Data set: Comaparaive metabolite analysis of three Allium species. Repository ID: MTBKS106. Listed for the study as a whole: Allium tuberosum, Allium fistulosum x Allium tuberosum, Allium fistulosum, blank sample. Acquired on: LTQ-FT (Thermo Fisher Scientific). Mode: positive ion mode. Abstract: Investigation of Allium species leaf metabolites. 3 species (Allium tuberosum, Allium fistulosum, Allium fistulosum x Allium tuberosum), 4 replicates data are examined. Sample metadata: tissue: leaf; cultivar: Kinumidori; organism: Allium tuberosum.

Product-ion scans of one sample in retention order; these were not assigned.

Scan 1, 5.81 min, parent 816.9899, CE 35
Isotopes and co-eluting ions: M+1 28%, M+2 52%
strong (>30%): 437.978 439.994 442.010
medium (5-30%): 241.996 344.028 345.999 348.079 439.147 441.020 457.136 534.080 536.048 619.183
weak (<5%): 244.167 457.777 531.975 621.193

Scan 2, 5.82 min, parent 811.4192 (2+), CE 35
strong (>30%): 680.521 736.602
medium (5-30%): 666.130 679.836 722.677 737.395 788.118 789.135 793.300 801.833 994.443 1065.537 1164.558 1165.653 1221.597
weak (<5%): 308.232 727.657 738.026 794.119 1066.582 1222.637

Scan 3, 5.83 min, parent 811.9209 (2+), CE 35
strong (>30%): 680.313 736.790 737.546
medium (5-30%): 666.227 681.143 723.103 788.337 789.077 793.641 802.462 1066.547 1164.648 1165.563 1166.559 1222.573
weak (<5%): 308.229 666.968 801.849 994.452 995.482 1065.518 1221.539

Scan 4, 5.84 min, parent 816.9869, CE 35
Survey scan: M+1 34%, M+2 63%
strong (>30%): 439.961 442.108
medium (5-30%): 242.106 343.905 345.009 345.920 348.049 437.942 439.179 441.097 457.279 534.001 535.012 536.101
weak (<5%): 244.106 443.135 532.120 533.106 619.231 620.067 621.214

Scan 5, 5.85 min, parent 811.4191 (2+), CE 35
strong (>30%): 680.063 736.591
medium (5-30%): 665.824 666.570 680.893 722.685 737.466 788.123 793.468 1065.482 1066.517 1164.565 1165.531 1221.560 1222.582
weak (<5%): 727.636 789.007 801.759 994.545

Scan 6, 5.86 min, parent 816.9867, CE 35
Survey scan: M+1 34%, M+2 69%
strong (>30%): 437.960 440.020 442.019
medium (5-30%): 242.127 244.130 344.007 345.981 348.084 439.116 441.075 533.970 619.159
weak (<5%): 345.038 456.826 457.685 458.805 531.960 535.117 535.975 618.343 621.083

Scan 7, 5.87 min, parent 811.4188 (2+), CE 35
strong (>30%): 680.057 736.347 737.062 1164.591
medium (5-30%): 665.892 666.630 681.026 722.638 723.541 728.159 737.955 788.194 789.130 793.535 801.742 994.447 1065.513 1066.559 1165.600 1166.548 1221.631 1222.774

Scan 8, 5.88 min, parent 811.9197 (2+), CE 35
strong (>30%): 680.548 736.786 737.522
medium (5-30%): 666.242 679.884 681.478 723.060 788.401 789.006 793.776 794.550 801.934 1066.514 1164.804 1165.627 1166.675 1222.661
weak (<5%): 308.214 728.527 802.661 995.576 1065.576

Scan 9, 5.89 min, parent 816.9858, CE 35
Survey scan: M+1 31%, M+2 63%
strong (>30%): 438.031 439.967 441.973
medium (5-30%): 242.097 344.096 345.961 348.025 438.924 440.944 532.057 533.986 535.952
weak (<5%): 244.113 535.004 619.204 621.192

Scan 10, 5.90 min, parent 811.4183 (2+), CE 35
strong (>30%): 680.103 736.599
medium (5-30%): 666.082 681.040 722.630 727.798 737.587 788.147 789.182 793.241 794.138 801.676 1065.464 1164.570 1165.561 1221.480
weak (<5%): 666.971 994.507 1066.591 1222.568

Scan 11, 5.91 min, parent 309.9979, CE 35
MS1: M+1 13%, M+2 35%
strong (>30%): 246.064 267.947 282.002
medium (5-30%): 177.054 202.001 204.009 208.134 209.180 244.064 245.098 247.126
weak (<5%): 174.984 210.000 211.078 239.957 281.071

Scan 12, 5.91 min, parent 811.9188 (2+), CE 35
strong (>30%): 680.310 737.183
medium (5-30%): 666.239 666.980 681.046 722.874 728.141 736.564 788.581 793.677 802.188 1066.580 1164.526 1165.594 1166.600 1222.631
weak (<5%): 723.667 995.473 1065.603

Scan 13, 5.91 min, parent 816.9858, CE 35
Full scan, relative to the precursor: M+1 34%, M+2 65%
strong (>30%): 440.018 441.954
medium (5-30%): 242.026 244.143 344.127 346.084 437.983 438.987 441.008 534.054 535.981 619.160
weak (<5%): 345.232 348.059 443.046 455.767 457.520 458.533 535.065 620.178 621.120 722.866

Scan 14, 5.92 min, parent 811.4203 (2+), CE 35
strong (>30%): 680.128 736.611
medium (5-30%): 665.842 666.689 681.090 722.376 723.087 737.490 788.171 793.181 794.092 801.884 1065.467 1164.568 1165.525
weak (<5%): 727.713 789.011 994.410 1066.552 1166.653 1221.786 1222.665

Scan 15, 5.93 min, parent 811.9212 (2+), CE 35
strong (>30%): 680.640 736.828 737.558
medium (5-30%): 666.326 679.989 681.514 723.116 788.415 789.139 794.119 802.220 1066.557 1164.643 1165.599 1166.591 1222.644
weak (<5%): 667.183 728.607 793.308 995.503 1065.628 1223.642

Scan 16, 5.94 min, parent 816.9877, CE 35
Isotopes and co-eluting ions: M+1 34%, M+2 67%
strong (>30%): 437.991 439.962 441.986
medium (5-30%): 242.098 244.133 344.016 345.984 348.029 439.096 440.990 457.535 533.968 536.050 619.111
weak (<5%): 532.081 534.954 621.153

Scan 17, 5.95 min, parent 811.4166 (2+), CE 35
strong (>30%): 680.098 736.600
medium (5-30%): 665.800 666.573 681.046 722.657 737.611 788.156 789.051 793.648 1065.526 1164.585 1165.564 1221.620
weak (<5%): 727.588 792.944 801.863 994.502 1066.519 1166.580 1222.736

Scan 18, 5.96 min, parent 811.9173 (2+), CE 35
strong (>30%): 680.278 736.848 737.602
medium (5-30%): 666.312 667.168 681.079 723.193 788.343 789.110 794.090 802.289 1066.570 1164.629 1165.598 1166.629 1222.678
weak (<5%): 793.418 995.507 1065.572 1223.589

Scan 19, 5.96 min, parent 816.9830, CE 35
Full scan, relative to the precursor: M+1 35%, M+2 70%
strong (>30%): 437.958 440.004 442.007
medium (5-30%): 241.966 244.092 343.999 346.071 348.070 439.102 441.023 534.138 536.103
weak (<5%): 532.009 533.487 535.068 618.582 619.185 722.797

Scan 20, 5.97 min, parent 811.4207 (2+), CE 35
strong (>30%): 680.133 736.643
medium (5-30%): 665.904 666.616 681.065 722.620 737.520 788.177 788.957 793.290 801.744 1065.565 1164.604 1165.605 1221.628
weak (<5%): 727.807 994.361 1066.530 1166.680 1222.647

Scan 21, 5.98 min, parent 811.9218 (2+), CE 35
strong (>30%): 680.625 736.844 737.559
medium (5-30%): 666.292 680.016 681.533 722.924 723.652 728.178 788.554 793.730 802.325 1065.451 1066.524 1164.532 1165.580 1166.609 1222.629
weak (<5%): 308.287 667.078 789.657 794.587

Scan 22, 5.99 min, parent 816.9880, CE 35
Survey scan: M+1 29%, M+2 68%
strong (>30%): 437.953 439.961 441.953
medium (5-30%): 242.052 344.067 345.990 348.024 439.110 440.911 457.503 533.957 536.056 619.135
weak (<5%): 244.070 455.508 459.307 532.095 533.203 534.917 617.026 620.235 621.159

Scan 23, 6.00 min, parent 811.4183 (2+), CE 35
strong (>30%): 680.103 736.590
medium (5-30%): 666.003 681.056 722.696 737.565 788.079 793.624 1065.541 1164.552 1165.570 1221.499
weak (<5%): 666.971 723.612 727.748 789.241 801.651 994.552 1066.480 1166.568 1222.508

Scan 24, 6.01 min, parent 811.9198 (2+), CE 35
strong (>30%): 680.623 736.847 737.603
medium (5-30%): 666.537 680.022 722.888 723.580 788.434 789.233 793.682 802.224 1066.570 1164.574 1165.570 1166.597 1222.614
weak (<5%): 681.535 728.603 995.478 1065.525

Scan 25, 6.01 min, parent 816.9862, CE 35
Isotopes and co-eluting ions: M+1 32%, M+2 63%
strong (>30%): 437.990 440.027 441.993
medium (5-30%): 242.104 344.000 345.996 348.025 439.198 441.001 456.776 457.695 534.026 534.971 535.987 619.070
weak (<5%): 244.105 455.332 531.967 533.275 621.041

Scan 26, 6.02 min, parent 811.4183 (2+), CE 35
strong (>30%): 680.558 736.623
medium (5-30%): 666.063 679.857 722.714 737.513 788.102 793.176 1065.496 1164.538 1165.554 1221.530
weak (<5%): 727.657 788.979 794.098 802.098 994.477 1066.570 1166.611 1222.653

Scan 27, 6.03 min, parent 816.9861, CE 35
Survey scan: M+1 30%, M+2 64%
strong (>30%): 440.021 442.013
medium (5-30%): 242.047 344.013 346.005 348.079 437.977 439.212 441.048 534.005 536.012 619.176
weak (<5%): 244.138 443.069 457.548 458.783 533.156 534.975 621.052

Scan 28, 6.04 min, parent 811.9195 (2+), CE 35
strong (>30%): 680.262 736.874 737.595
medium (5-30%): 666.526 681.052 722.831 723.616 788.554 794.077 802.172 1065.563 1066.522 1164.582 1165.547 1166.560 1222.612
weak (<5%): 665.754 728.225 793.329 995.497

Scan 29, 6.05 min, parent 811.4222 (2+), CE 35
strong (>30%): 680.076 736.348 737.047
medium (5-30%): 666.100 681.053 722.699 723.580 728.229 737.912 787.876 788.569 793.184 794.020 801.796 994.478 1065.508 1066.618 1164.580 1165.553 1221.637 1222.719
weak (<5%): 667.040

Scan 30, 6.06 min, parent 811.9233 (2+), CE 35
strong (>30%): 680.560 736.801 737.543
medium (5-30%): 666.304 667.087 679.923 681.545 723.049 728.227 788.351 789.086 793.709 802.629 1065.517 1066.492 1164.540 1165.569 1166.583 1222.632
weak (<5%): 794.417 801.909 995.562

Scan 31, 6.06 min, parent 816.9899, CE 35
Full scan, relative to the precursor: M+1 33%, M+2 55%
strong (>30%): 437.955 439.972 442.021
medium (5-30%): 242.032 343.923 345.953 347.955 439.073 441.043 457.805 533.997 536.048 619.136
weak (<5%): 244.168 456.984 459.145 533.360 535.019 620.326 621.152

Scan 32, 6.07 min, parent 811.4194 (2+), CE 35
strong (>30%): 680.180 736.643
medium (5-30%): 665.813 666.546 680.960 722.611 737.608 787.823 788.493 793.096 1065.505 1164.607 1165.574 1222.597
weak (<5%): 793.845 801.780 994.491 1066.544 1166.612 1221.673

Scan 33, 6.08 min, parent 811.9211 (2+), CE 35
strong (>30%): 680.328 736.823 737.569
medium (5-30%): 666.246 667.225 681.083 723.165 788.357 788.982 793.432 794.193 802.208 1066.487 1164.779 1165.675 1166.738 1222.568 1223.629
weak (<5%): 724.071 728.533 1065.541 1067.562

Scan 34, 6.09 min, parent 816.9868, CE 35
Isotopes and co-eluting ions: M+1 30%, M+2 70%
strong (>30%): 440.022 441.979
medium (5-30%): 242.146 346.115 438.021 439.019 441.065 534.018 535.985 619.197
weak (<5%): 244.200 344.032 347.336 348.100 457.771 532.055 534.985 621.107

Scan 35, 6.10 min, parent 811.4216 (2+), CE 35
strong (>30%): 680.103 736.584
medium (5-30%): 665.799 666.505 681.016 722.633 737.509 787.844 788.666 793.676 801.735 1065.562 1164.593 1165.543 1221.551
weak (<5%): 456.224 728.027 792.854 994.463 1066.479 1166.519 1222.553

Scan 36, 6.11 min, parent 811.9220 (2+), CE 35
strong (>30%): 680.320 736.841 737.547
medium (5-30%): 666.229 681.153 723.186 788.620 793.761 802.240 1066.523 1164.594 1165.583 1222.555
weak (<5%): 667.021 722.520 728.118 794.585 995.571 1065.477 1166.702 1223.593

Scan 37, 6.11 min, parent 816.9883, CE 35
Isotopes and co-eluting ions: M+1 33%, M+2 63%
strong (>30%): 440.055 442.094
medium (5-30%): 242.054 244.120 344.007 345.998 437.943 439.075 441.028 534.134 536.016 619.150
weak (<5%): 347.975 456.968 457.751 532.026 533.407 535.060 620.394

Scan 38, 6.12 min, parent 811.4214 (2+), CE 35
strong (>30%): 680.586 736.624
medium (5-30%): 666.033 679.814 722.675 727.585 737.626 787.943 788.667 793.253 801.985 1065.579 1164.526 1165.542 1221.561 1222.682
weak (<5%): 666.931 794.088 994.518 1066.532 1166.573

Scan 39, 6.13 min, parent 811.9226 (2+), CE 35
strong (>30%): 680.242 737.101
medium (5-30%): 666.438 667.206 681.026 722.848 723.662 728.146 736.418 738.055 788.705 793.819 802.206 1066.650 1164.728 1165.643 1166.611 1222.640
weak (<5%): 665.805 995.546 1065.625

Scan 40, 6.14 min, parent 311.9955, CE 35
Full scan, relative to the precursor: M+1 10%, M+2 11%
strong (>30%): 246.033 270.010 284.048
medium (5-30%): 176.983 204.093 206.049 210.163 211.182 247.117 248.083 282.925
weak (<5%): 179.006 249.143

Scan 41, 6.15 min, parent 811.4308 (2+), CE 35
strong (>30%): 680.107 736.333 737.071 788.161
medium (5-30%): 666.154 681.040 722.646 723.470 727.823 789.041 793.086 793.970 801.675 994.533 1065.519 1066.637 1164.585 1165.592 1166.553 1221.635 1222.640
weak (<5%): 308.225

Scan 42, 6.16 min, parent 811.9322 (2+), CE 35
strong (>30%): 680.279 736.861 737.593
medium (5-30%): 666.275 667.003 681.013 722.798 728.207 788.610 793.760 802.234 1065.504 1066.517 1164.552 1165.550 1166.525 1222.543
weak (<5%): 723.625 789.463 995.510 1067.517 1223.654

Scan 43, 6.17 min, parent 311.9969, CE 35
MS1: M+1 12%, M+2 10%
strong (>30%): 246.060 284.063
medium (5-30%): 177.101 204.039 206.081 211.060 247.293 248.158 269.978 294.230
weak (<5%): 114.040 181.982 208.004 210.100 266.271 293.285 295.287

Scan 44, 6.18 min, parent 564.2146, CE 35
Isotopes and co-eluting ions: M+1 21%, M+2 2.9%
strong (>30%): 254.925 416.950
weak (<5%): 163.108 324.893 415.971

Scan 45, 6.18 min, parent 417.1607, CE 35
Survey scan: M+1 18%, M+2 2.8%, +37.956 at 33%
strong (>30%): 254.976
medium (5-30%): 144.945 162.911
weak (<5%): 239.894 286.147 326.800 390.098

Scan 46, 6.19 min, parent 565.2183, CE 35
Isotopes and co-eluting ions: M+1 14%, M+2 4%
strong (>30%): 254.920 416.709
weak (<5%): 163.070

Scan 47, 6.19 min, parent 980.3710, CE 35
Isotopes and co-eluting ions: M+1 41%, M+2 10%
strong (>30%): 818.409

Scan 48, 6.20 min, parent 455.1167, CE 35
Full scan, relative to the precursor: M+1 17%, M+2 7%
strong (>30%): 293.179 333.281
medium (5-30%): 353.980 390.116

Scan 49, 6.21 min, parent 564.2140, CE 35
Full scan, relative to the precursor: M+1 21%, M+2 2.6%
strong (>30%): 255.026 416.912
medium (5-30%): 416.209
weak (<5%): 163.033 324.826

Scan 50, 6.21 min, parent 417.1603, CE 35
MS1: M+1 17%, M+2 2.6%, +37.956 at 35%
strong (>30%): 254.878
medium (5-30%): 162.893 327.311 399.054 400.307
weak (<5%): 126.907 203.040 219.217 371.026 386.221 396.101

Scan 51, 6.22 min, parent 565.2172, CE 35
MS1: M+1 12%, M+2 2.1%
strong (>30%): 254.917 416.747

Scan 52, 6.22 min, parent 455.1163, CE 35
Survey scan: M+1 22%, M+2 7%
strong (>30%): 243.124 293.095 303.087

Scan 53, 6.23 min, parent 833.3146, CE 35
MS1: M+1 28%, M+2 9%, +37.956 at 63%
strong (>30%): 315.188 367.280 416.917 519.158 623.441 667.012 670.549 702.890 771.487 800.235
medium (5-30%): 809.857

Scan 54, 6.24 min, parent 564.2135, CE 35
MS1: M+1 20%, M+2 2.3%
strong (>30%): 254.897
medium (5-30%): 416.934
weak (<5%): 163.003 415.877

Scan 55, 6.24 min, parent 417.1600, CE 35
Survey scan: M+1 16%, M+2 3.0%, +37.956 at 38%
strong (>30%): 255.031
medium (5-30%): 163.072 324.963 399.197
weak (<5%): 145.001 315.969 327.007

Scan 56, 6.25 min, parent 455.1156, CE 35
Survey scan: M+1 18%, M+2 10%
strong (>30%): 293.115
medium (5-30%): 140.014 195.140 267.335 275.127 318.965 354.085 365.405 436.349 437.484
weak (<5%): 350.913

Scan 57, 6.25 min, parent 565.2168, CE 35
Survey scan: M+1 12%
strong (>30%): 254.928 416.723
weak (<5%): 324.762

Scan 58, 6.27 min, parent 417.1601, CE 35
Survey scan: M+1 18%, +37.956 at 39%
strong (>30%): 254.854
medium (5-30%): 163.022 324.754 327.062 381.025 398.862
weak (<5%): 243.227 353.285 354.366 363.091 385.019 399.737

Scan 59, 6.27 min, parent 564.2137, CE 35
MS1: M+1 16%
strong (>30%): 254.898 416.947
weak (<5%): 163.096 324.841 393.004 416.171 545.904

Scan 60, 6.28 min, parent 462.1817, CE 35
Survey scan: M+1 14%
strong (>30%): 148.088

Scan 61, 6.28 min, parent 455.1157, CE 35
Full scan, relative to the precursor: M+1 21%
strong (>30%): 243.116 293.131 298.239 319.043 333.236 353.959 437.304
medium (5-30%): 139.973 159.032 265.137 268.269 296.924 306.973 321.354 334.335 340.050 353.063 357.330 364.861 436.126 438.178 440.142

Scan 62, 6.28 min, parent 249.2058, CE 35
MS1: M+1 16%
strong (>30%): 114.966 173.046
medium (5-30%): 101.055 117.079 175.050 231.062

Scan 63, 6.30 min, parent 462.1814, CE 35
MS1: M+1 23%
strong (>30%): 148.144
